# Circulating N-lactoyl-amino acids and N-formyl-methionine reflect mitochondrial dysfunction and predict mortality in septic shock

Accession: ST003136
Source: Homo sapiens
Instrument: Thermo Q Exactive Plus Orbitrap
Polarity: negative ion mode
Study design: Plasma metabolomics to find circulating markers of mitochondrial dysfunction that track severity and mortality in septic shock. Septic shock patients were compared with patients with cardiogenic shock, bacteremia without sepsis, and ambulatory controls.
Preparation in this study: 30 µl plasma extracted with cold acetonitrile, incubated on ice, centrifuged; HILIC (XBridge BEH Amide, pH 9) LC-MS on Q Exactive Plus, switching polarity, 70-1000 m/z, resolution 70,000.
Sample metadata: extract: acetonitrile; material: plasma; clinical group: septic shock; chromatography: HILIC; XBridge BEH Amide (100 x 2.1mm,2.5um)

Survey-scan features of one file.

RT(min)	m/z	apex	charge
5.08	280.086	1.8e6	-
5.10	215.033	4.4e7	1
5.10	181.072	2.2e7	1
5.10	221.053	1.8e7	-
5.10	419.120	1.4e7	1
5.10	177.040	1.0e7	1
5.10	406.081	1.0e7	1
5.10	87.009	8.2e6	-
5.10	281.126	8.0e6	1
5.10	223.050	5.9e6	-
5.10	85.030	5.4e6	-
5.10	203.067	3.7e6	1
5.10	543.281	3.6e6	-
5.10	394.135	3.5e6	1
5.10	259.013	2.9e6	-
5.10	217.048	1.9e6	-
5.10	308.099	1.9e6	1
5.12	165.040	1.3e7	1
5.12	114.020	1.1e7	-
5.12	105.038	1.1e7	-
5.12	191.056	8.9e6	1
5.12	182.997	6.9e6	-
5.12	133.034	4.2e6	-
5.12	312.094	3.0e6	-
5.12	249.061	2.9e6	-
5.12	299.098	2.5e6	-
5.12	163.025	1.9e6	-
5.12	162.041	1.8e6	-
5.13	149.045	1.2e8	1
5.13	89.025	8.0e7	1
5.13	155.046	1.1e7	1
5.13	319.115	1.0e7	1
5.13	196.073	6.4e6	1
5.13	124.007	5.6e6	-
5.13	139.051	5.3e6	-
5.13	325.135	4.2e6	-
5.13	342.123	3.9e6	1
5.13	216.099	3.5e6	-
5.13	329.109	1.9e6	1
5.13	348.143	1.8e6	1
5.13	175.025	1.8e6	-
5.15	71.014	3.6e7	1
5.15	123.048	1.5e7	-
5.15	87.009	9.6e6	1
5.15	75.009	6.6e6	-
5.15	270.062	5.1e6	1
5.15	367.105	3.9e6	1
5.15	90.019	3.6e6	-
5.15	373.125	3.2e6	1
5.15	202.120	1.8e6	-
5.17	135.030	6.5e8	1
5.17	179.056	1.9e8	1
5.17	389.109	8.5e7	1
5.17	185.076	7.7e7	1
5.17	113.024	5.6e7	1
5.17	161.045	4.4e7	1
5.17	119.035	3.9e7	1
5.17	101.025	3.8e7	1
5.17	92.035	3.7e7	-
5.17	239.077	2.8e7	1
5.17	143.035	2.5e7	1
5.17	118.041	2.4e7	-
5.17	167.066	1.8e7	-
5.17	74.024	1.8e7	-
5.17	105.038	1.5e7	-
5.17	197.082	1.3e7	1
5.17	245.097	1.2e7	-
5.17	131.035	1.1e7	1
5.17	149.055	1.0e7	-
5.17	315.093	1.0e7	1
5.17	359.119	6.9e6	1
5.17	163.061	6.7e6	1
5.17	365.139	5.8e6	1
5.17	388.071	5.5e6	1
5.17	184.073	4.8e6	-
5.17	95.014	4.1e6	-
5.17	136.052	4.1e6	-
5.17	89.043	3.7e6	-
5.17	72.993	3.1e6	-
5.17	117.019	3.0e6	-
5.17	154.062	2.8e6	-
5.17	125.024	2.3e6	-
5.17	83.014	2.1e6	-
5.19	245.078	7.3e7	1
5.19	222.062	1.3e7	1
5.19	439.161	1.1e7	1
5.19	425.141	1.1e7	1
5.19	85.030	7.4e6	1
5.19	173.057	5.3e6	1
5.19	228.082	5.0e6	-
5.19	431.161	3.9e6	1
5.19	221.067	3.1e6	1
5.19	171.041	3.1e6	-
5.19	368.049	2.5e6	-
5.19	569.172	2.1e6	1
5.19	375.093	2.1e6	-
5.21	71.014	3.4e7	1
5.21	324.072	1.5e7	1
5.21	215.067	4.6e6	-
5.21	453.177	2.1e6	-
